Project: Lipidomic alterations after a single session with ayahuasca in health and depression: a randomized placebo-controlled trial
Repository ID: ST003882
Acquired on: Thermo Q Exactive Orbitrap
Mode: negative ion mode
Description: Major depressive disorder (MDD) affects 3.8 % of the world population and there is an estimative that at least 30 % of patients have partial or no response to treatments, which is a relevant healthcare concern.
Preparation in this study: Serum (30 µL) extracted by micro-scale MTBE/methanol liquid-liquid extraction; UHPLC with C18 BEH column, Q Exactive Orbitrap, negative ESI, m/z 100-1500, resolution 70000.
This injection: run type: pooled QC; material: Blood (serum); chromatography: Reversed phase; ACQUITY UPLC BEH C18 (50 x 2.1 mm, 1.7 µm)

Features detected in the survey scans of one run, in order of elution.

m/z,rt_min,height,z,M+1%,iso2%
329.1969,12.67,1.7e5,-,-,-
253.1434,12.69,2.5e5,-,-,-
325.1060,12.69,2.1e5,-,-,-
195.1026,12.69,2.0e5,-,-,-
450.1981,12.70,2.7e5,-,-,-
443.2281,12.70,2.4e5,-,-,-
131.0713,12.70,2.4e5,-,-,-
469.1578,12.70,2.3e5,-,-,-
496.2401,12.70,2.0e5,-,-,-
217.0137,12.71,3.2e5,-,-,-
379.1979,12.71,2.7e5,-,-,-
337.2050,12.71,2.1e5,-,-,-
514.3044,12.71,1.9e5,-,-,-
233.1030,12.71,1.9e5,-,-,-
353.3059,12.71,1.9e5,-,-,-
549.5248,12.71,1.9e5,-,-,-
125.0608,12.71,1.8e5,-,-,-
409.1993,12.71,1.8e5,-,-,-
257.0520,12.71,1.6e5,-,-,-
423.1790,12.72,4.1e5,-,-,-
408.1893,12.72,3.7e5,-,-,-
208.0155,12.72,2.7e5,-,-,-
234.9757,12.72,2.6e5,-,-,-
383.3164,12.72,2.1e5,-,-,-
418.2157,12.72,1.9e5,-,-,-
361.0119,12.72,1.9e5,-,-,-
194.9886,12.72,1.8e5,-,-,-
180.0666,12.72,1.5e5,-,-,-
211.0976,12.73,2.6e5,-,-,-
203.0925,12.73,2.3e5,-,-,-
539.3453,12.73,2.0e5,-,-,-
397.2444,12.73,1.8e5,-,-,-
415.1737,12.73,1.7e5,-,-,-
492.2453,12.75,2.5e5,-,-,-
186.0311,12.75,1.9e5,-,-,-
129.0306,12.75,1.5e5,-,-,-
407.1479,12.76,1.5e5,-,-,-
536.2713,12.77,2.7e5,-,-,-
359.2438,12.77,2.2e5,-,-,-
469.2206,12.77,2.1e5,-,-,-
193.9620,12.77,1.9e5,-,-,-
382.3408,12.77,1.9e5,-,-,-
264.1605,12.77,1.6e5,-,-,-
459.3270,12.78,2.2e5,-,-,-
347.2075,12.78,1.8e5,-,-,-
211.0591,12.78,1.5e5,-,-,-
434.2031,12.79,2.6e5,-,-,-
465.2257,12.79,2.1e5,-,-,-
156.9908,12.79,2.0e5,-,-,-
487.2903,12.81,2.4e5,-,-,-
395.1656,12.81,2.3e5,-,-,-
111.0452,12.81,1.9e5,-,-,-
509.2521,12.82,2.4e5,-,-,-
283.1186,12.82,2.2e5,-,-,-
201.1496,12.82,2.0e5,-,-,-
422.2039,12.82,1.9e5,-,-,-
480.2454,12.82,1.8e5,-,-,-
410.1620,12.83,4.5e5,-,-,-
424.1792,12.83,2.9e5,-,-,-
130.9921,12.83,2.4e5,-,-,-
357.1562,12.83,2.2e5,-,-,-
455.2050,12.83,1.9e5,-,-,-
496.2402,12.83,1.8e5,-,-,-
281.1160,12.83,1.7e5,-,-,-
340.2938,12.83,1.6e5,-,-,-
355.2125,12.83,1.6e5,-,-,-
286.0031,12.84,3.0e5,-,-,-
381.2045,12.84,2.3e5,-,-,-
323.0904,12.84,2.3e5,-,-,-
369.1682,12.84,2.2e5,-,-,-
361.9891,12.84,2.1e5,-,-,-
397.2447,12.84,2.1e5,-,-,-
351.1216,12.86,4.3e5,-,-,-
478.2293,12.86,3.3e5,-,-,-
293.0799,12.86,3.0e5,-,-,-
299.1137,12.86,2.0e5,-,-,-
293.1162,12.86,1.7e5,-,-,-
355.1528,12.87,3.1e5,-,-,-
153.0226,12.87,2.1e5,-,-,-
165.0668,12.88,2.6e5,-,-,-
217.0134,12.88,2.4e5,-,-,-
283.2280,12.88,2.4e5,-,-,-
253.0847,12.88,2.3e5,-,-,-
385.2234,12.88,1.9e5,-,-,-
387.2388,12.88,1.8e5,-,-,-
214.1531,12.88,1.7e5,-,-,-
179.9555,12.89,2.6e5,-,-,-
447.2230,12.89,2.0e5,-,-,-
311.1499,12.89,1.8e5,-,-,-
445.2074,12.89,1.6e5,-,-,-
382.3409,12.89,1.5e5,-,-,-
409.1819,12.89,1.4e5,-,-,-
341.1370,12.90,3.7e5,-,-,-
108.9965,12.90,3.2e5,-,-,-
343.0368,12.90,2.7e5,-,-,-
425.2758,12.90,2.0e5,-,-,-
267.1236,12.90,1.8e5,-,-,-
137.0274,12.92,4.7e5,-,-,-
383.1432,12.92,4.3e5,-,-,-
349.1420,12.92,3.8e5,-,-,-
397.1996,12.92,2.8e5,-,-,-
353.1733,12.92,2.5e5,-,-,-
495.4418,12.92,2.4e5,-,-,-
343.2488,12.92,1.9e5,-,-,-
277.1292,12.92,1.9e5,-,-,-
309.0924,12.92,1.6e5,-,-,-
409.1635,12.93,4.6e5,-,-,-
367.1527,12.94,3.4e5,-,-,-
341.2227,12.94,2.5e5,-,-,-
339.1215,12.94,2.1e5,-,-,-
427.1736,12.94,1.6e5,-,-,-
187.0612,12.95,2.4e5,-,-,-
509.3525,12.95,2.2e5,-,-,-
339.1578,12.96,2.8e5,-,-,-
253.1077,12.96,2.2e5,-,-,-
159.1025,12.96,2.1e5,-,-,-
508.2397,12.96,2.0e5,-,-,-
476.2135,12.96,1.6e5,-,-,-
519.1489,12.97,3.7e5,-,-,-
295.0953,12.97,3.3e5,-,-,-
323.1264,12.97,3.1e5,-,-,-
525.2475,12.97,2.5e5,-,-,-
335.2357,12.97,2.4e5,-,-,-
469.2211,12.97,2.2e5,-,-,-
438.1979,12.97,2.1e5,-,-,-
355.1116,12.97,2.0e5,-,-,-
377.1732,12.97,1.9e5,-,-,-
413.1944,12.97,1.7e5,-,-,-
381.1685,12.99,4.7e5,-,-,-
396.1461,12.99,4.4e5,-,-,-
451.2106,12.99,3.8e5,-,-,-
279.1004,12.99,3.6e5,-,-,-
206.9745,12.99,3.6e5,-,-,-
397.1618,12.99,3.3e5,-,-,-
321.1111,12.99,3.2e5,-,-,-
335.1266,12.99,3.1e5,-,-,-
337.1422,12.99,3.1e5,-,-,-
439.2103,12.99,2.5e5,-,-,-
157.9081,12.99,2.1e5,-,-,-
385.1872,12.99,2.1e5,-,-,-
232.9120,12.99,2.0e5,-,-,-
469.1578,12.99,1.6e5,-,-,-
309.1111,13.00,4.7e5,-,-,-
307.0954,13.00,4.4e5,-,-,-
173.8856,13.00,4.2e5,-,-,-
473.2786,13.00,3.8e5,-,-,-
159.9755,13.00,3.6e5,-,-,-
437.1949,13.00,3.5e5,-,-,-
155.9111,13.00,3.5e5,-,-,-
243.0873,13.00,3.2e5,-,-,-
436.1824,13.00,3.2e5,-,-,-
351.1577,13.00,3.0e5,-,-,-
381.1321,13.00,3.0e5,-,-,-
343.2122,13.00,3.0e5,-,-,-
619.2993,13.00,2.8e5,-,-,-
453.2261,13.00,2.8e5,-,-,-
567.2944,13.00,2.7e5,-,-,-
561.2880,13.00,2.7e5,-,-,-
492.2454,13.00,2.6e5,-,-,-
452.2138,13.00,2.6e5,-,-,-
325.1421,13.00,2.5e5,-,-,-
200.9047,13.00,2.3e5,-,-,-
363.1215,13.00,2.3e5,-,-,-
415.1741,13.00,2.2e5,-,-,-
399.2388,13.00,2.2e5,-,-,-
425.1950,13.00,2.2e5,-,-,-
480.2453,13.00,2.2e5,-,-,-
329.1522,13.00,2.2e5,-,-,-
403.2702,13.00,2.0e5,-,-,-
422.2037,13.00,2.0e5,-,-,-
377.1370,13.00,2.0e5,-,-,-
131.0713,13.00,1.9e5,-,-,-
399.2752,13.00,1.9e5,-,-,-
425.1585,13.00,1.8e5,-,-,-
153.0226,13.00,1.8e5,-,-,-
411.2153,13.00,1.7e5,-,-,-
286.9689,13.01,2.4e5,-,-,-
214.1086,13.01,2.2e5,-,-,-
486.3092,13.01,1.9e5,-,-,-
495.2373,13.02,2.3e5,-,-,-
146.8667,13.02,2.3e5,-,-,-
391.1529,13.02,1.9e5,-,-,-
465.1898,13.02,1.6e5,-,-,-
363.1575,13.02,1.6e5,-,-,-
457.2448,13.04,2.7e5,-,-,-
367.2615,13.04,2.1e5,-,-,-
420.1876,13.04,1.6e5,-,-,-
182.9499,13.05,2.8e5,-,-,-
259.0824,13.05,2.8e5,-,-,-
333.1919,13.05,2.6e5,-,-,-
125.0971,13.05,2.5e5,-,-,-
494.2241,13.06,3.4e5,-,-,-
385.2597,13.06,2.4e5,-,-,-
367.2853,13.06,2.2e5,-,-,-
465.2260,13.06,2.2e5,-,-,-
269.1029,13.06,2.0e5,-,-,-
222.9519,13.07,4.4e5,-,-,-
144.8696,13.07,2.7e5,-,-,-
433.2079,13.07,2.3e5,-,-,-
175.0012,13.07,2.1e5,-,-,-
317.1241,13.07,2.0e5,-,-,-
295.1314,13.07,1.9e5,-,-,-
309.2050,13.07,1.7e5,-,-,-
593.2767,13.08,3.6e5,-,-,-
323.0211,13.08,3.2e5,-,-,-
275.1138,13.08,2.2e5,-,-,-
145.0869,13.08,2.1e5,-,-,-
409.1995,13.08,1.9e5,-,-,-
173.0041,13.10,4.0e5,-,-,-
369.1278,13.10,3.8e5,-,-,-
277.9362,13.10,2.9e5,-,-,-
269.1395,13.10,2.8e5,-,-,-
325.2011,13.10,2.3e5,-,-,-
411.1789,13.11,4.5e5,-,-,-
489.2479,13.11,4.0e5,-,-,-
286.0031,13.11,2.0e5,-,-,-
131.0349,13.11,1.6e5,-,-,-
130.9921,13.12,4.4e5,-,-,-
289.1658,13.12,2.4e5,-,-,-
126.9050,13.12,1.8e5,-,-,-
457.2806,13.12,1.6e5,-,-,-
204.9937,13.13,4.2e5,-,-,-
742.5388,13.13,3.1e5,-,-,-
445.2571,13.13,3.0e5,-,-,-
112.0768,13.13,2.4e5,-,-,-
401.1814,13.13,2.3e5,-,-,-
135.0451,13.13,2.3e5,-,-,-
387.1662,13.14,2.0e5,-,-,-
412.9803,13.14,1.9e5,-,-,-
380.0325,13.15,4.4e5,-,-,-
515.2826,13.15,2.5e5,-,-,-
425.3272,13.15,2.2e5,-,-,-
375.1785,13.15,1.8e5,-,-,-
297.1346,13.15,1.7e5,-,-,-
305.1758,13.17,3.1e5,-,-,-
213.1133,13.17,2.8e5,-,-,-
373.2232,13.17,2.4e5,-,-,-
250.9171,13.17,2.4e5,-,-,-
245.1394,13.17,2.1e5,-,-,-
282.9754,13.17,2.0e5,-,-,-
196.9513,13.17,1.8e5,-,-,-
475.1752,13.17,1.6e5,-,-,-
332.9202,13.18,4.3e5,-,-,-
357.1559,13.18,3.0e5,-,-,-
198.1135,13.18,2.4e5,-,-,-
399.2020,13.18,2.4e5,-,-,-
327.1448,13.18,2.2e5,-,-,-
125.0431,13.19,3.2e5,-,-,-
241.0568,13.19,2.2e5,-,-,-
150.0017,13.19,2.1e5,-,-,-
340.9341,13.19,2.1e5,-,-,-
101.0608,13.19,2.1e5,-,-,-
141.0215,13.20,4.1e5,-,-,-
241.0712,13.20,3.2e5,-,-,-
116.9209,13.20,3.1e5,-,-,-
125.0608,13.20,2.7e5,-,-,-
334.9174,13.20,2.6e5,-,-,-
247.1184,13.20,2.4e5,-,-,-
225.0380,13.20,2.3e5,-,-,-
405.2131,13.20,2.2e5,-,-,-
357.9683,13.20,2.1e5,-,-,-
291.1446,13.20,1.9e5,-,-,-
403.2702,13.20,1.9e5,-,-,-
441.9423,13.21,4.0e5,-,-,-
365.9561,13.21,2.8e5,-,-,-
255.0488,13.21,2.6e5,-,-,-
523.9449,13.21,2.6e5,-,-,-
445.2433,13.21,2.3e5,-,-,-
523.3304,13.21,2.1e5,-,-,-
260.9812,13.21,2.0e5,-,-,-
493.3385,13.23,4.5e5,-,-,-
539.3461,13.23,4.4e5,-,-,-
547.9897,13.23,3.9e5,-,-,-
551.0322,13.23,3.5e5,-,-,-
307.9975,13.23,2.9e5,-,-,-
203.0926,13.23,2.9e5,-,-,-
547.3112,13.23,2.7e5,-,-,-
425.0534,13.23,2.6e5,-,-,-
259.0824,13.23,2.3e5,-,-,-
526.9874,13.23,2.3e5,-,-,-
472.0035,13.23,2.1e5,-,-,-
323.2205,13.23,1.8e5,-,-,-
333.1922,13.23,1.7e5,-,-,-
416.9203,13.24,3.4e5,-,-,-
443.0456,13.24,3.1e5,-,-,-
131.0713,13.24,3.0e5,-,-,-
338.9369,13.24,3.0e5,-,-,-
364.9783,13.24,3.0e5,-,-,-
257.0518,13.24,2.7e5,-,-,-
127.9965,13.24,2.3e5,-,-,-
359.9392,13.25,3.9e5,-,-,-
209.0671,13.25,3.5e5,-,-,-
244.0436,13.25,2.7e5,-,-,-
200.9727,13.25,2.6e5,-,-,-
150.0559,13.25,2.4e5,-,-,-
207.0662,13.25,2.3e5,-,-,-
251.0534,13.25,2.2e5,-,-,-
192.9951,13.25,1.8e5,-,-,-
615.3235,13.26,4.6e5,-,-,-
483.0014,13.26,4.4e5,-,-,-
522.9680,13.26,3.3e5,-,-,-
203.0092,13.26,3.2e5,-,-,-
937.8962,13.26,2.5e5,-,-,-
496.9265,13.26,2.3e5,-,-,-
397.1622,13.26,2.2e5,-,-,-
550.9205,13.26,2.1e5,-,-,-
750.5433,13.27,3.9e5,-,-,-
546.0185,13.27,3.2e5,-,-,-
225.9945,13.27,2.8e5,-,-,-
205.9619,13.29,3.8e5,-,-,-
224.0233,13.29,3.8e5,-,-,-
383.0139,13.29,3.7e5,-,-,-
602.9736,13.29,3.3e5,-,-,-
149.0094,13.29,3.1e5,-,-,-
250.9814,13.29,2.6e5,-,-,-
303.0400,13.29,2.4e5,-,-,-
385.0430,13.29,2.4e5,-,-,-
396.9307,13.29,2.2e5,-,-,-
242.0281,13.29,2.1e5,-,-,-
241.0564,13.29,1.9e5,-,-,-
314.9277,13.30,2.9e5,-,-,-
169.0506,13.30,2.7e5,-,-,-
327.1448,13.30,2.3e5,-,-,-
473.2389,13.30,2.2e5,-,-,-
194.9886,13.31,3.2e5,-,-,-
388.0295,13.31,3.0e5,-,-,-
358.9459,13.31,3.0e5,-,-,-
187.0612,13.31,2.9e5,-,-,-
473.2757,13.31,2.7e5,-,-,-
122.0611,13.31,2.5e5,-,-,-
440.9498,13.31,1.9e5,-,-,-
156.9808,13.31,1.7e5,-,-,-
258.9841,13.32,4.1e5,-,-,-
492.9612,13.32,3.8e5,-,-,-
342.9487,13.32,3.8e5,-,-,-
376.9537,13.32,3.0e5,-,-,-
402.9979,13.32,2.7e5,-,-,-
678.9557,13.32,2.7e5,-,-,-
159.1026,13.32,2.0e5,-,-,-
210.9317,13.32,1.7e5,-,-,-
274.9715,13.33,3.6e5,-,-,-
656.9673,13.33,3.4e5,-,-,-
208.9347,13.33,3.1e5,-,-,-
418.9686,13.33,2.5e5,-,-,-
506.9549,13.33,2.3e5,-,-,-
260.9459,13.33,2.1e5,-,-,-
153.0920,13.33,2.1e5,-,-,-
125.0971,13.33,1.9e5,-,-,-
465.0172,13.33,1.7e5,-,-,-
209.0042,13.34,4.3e5,-,-,-
818.5908,13.34,4.0e5,1,55,-
366.0334,13.34,4.0e5,-,-,-
416.9739,13.34,3.8e5,-,-,-
256.9459,13.34,3.4e5,-,-,-
613.0019,13.34,3.3e5,-,-,-
286.0030,13.34,3.1e5,-,-,-
199.0611,13.34,3.1e5,-,-,-
560.9881,13.34,2.9e5,-,-,-
623.9753,13.34,2.4e5,-,-,-
183.1025,13.34,2.4e5,-,-,-
309.0317,13.36,4.6e5,-,-,-
172.1423,13.36,2.7e5,-,-,-
336.9319,13.36,2.1e5,-,-,-
369.9678,13.36,2.0e5,-,-,-
387.1660,13.36,1.9e5,-,-,-
582.9414,13.36,1.8e5,-,-,-
216.9827,13.36,1.7e5,-,-,-
254.9609,13.37,4.3e5,-,-,-
424.9522,13.37,3.7e5,-,-,-
389.0764,13.37,3.5e5,-,-,-
270.9749,13.37,2.6e5,-,-,-
543.2836,13.37,2.2e5,-,-,-
359.0840,13.37,1.8e5,-,-,-
434.9477,13.38,4.3e5,-,-,-
336.9664,13.38,4.2e5,-,-,-
213.0768,13.38,3.5e5,-,-,-
379.1539,13.38,2.5e5,-,-,-
328.8843,13.38,2.1e5,-,-,-
832.9112,13.39,3.5e5,-,-,-
255.9486,13.39,2.7e5,-,-,-
386.9830,13.39,2.7e5,-,-,-
516.9346,13.39,2.7e5,-,-,-
785.0068,13.39,2.6e5,-,-,-
726.9372,13.39,1.6e5,-,-,-
141.0115,13.40,4.7e5,-,-,-
580.9689,13.40,4.1e5,-,-,-
385.0019,13.40,3.8e5,-,-,-
510.9179,13.40,3.1e5,-,-,-
183.0330,13.40,3.0e5,-,-,-
584.9907,13.40,2.9e5,-,-,-
525.9861,13.40,2.6e5,-,-,-
516.9512,13.40,2.5e5,-,-,-
412.9499,13.40,2.1e5,-,-,-
336.9516,13.40,2.1e5,-,-,-
500.9390,13.40,2.0e5,-,-,-
529.0383,13.40,1.9e5,-,-,-
764.9738,13.40,1.8e5,-,-,-
216.9858,13.42,3.5e5,-,-,-
750.9097,13.42,3.5e5,-,-,-
498.9662,13.42,3.4e5,-,-,-
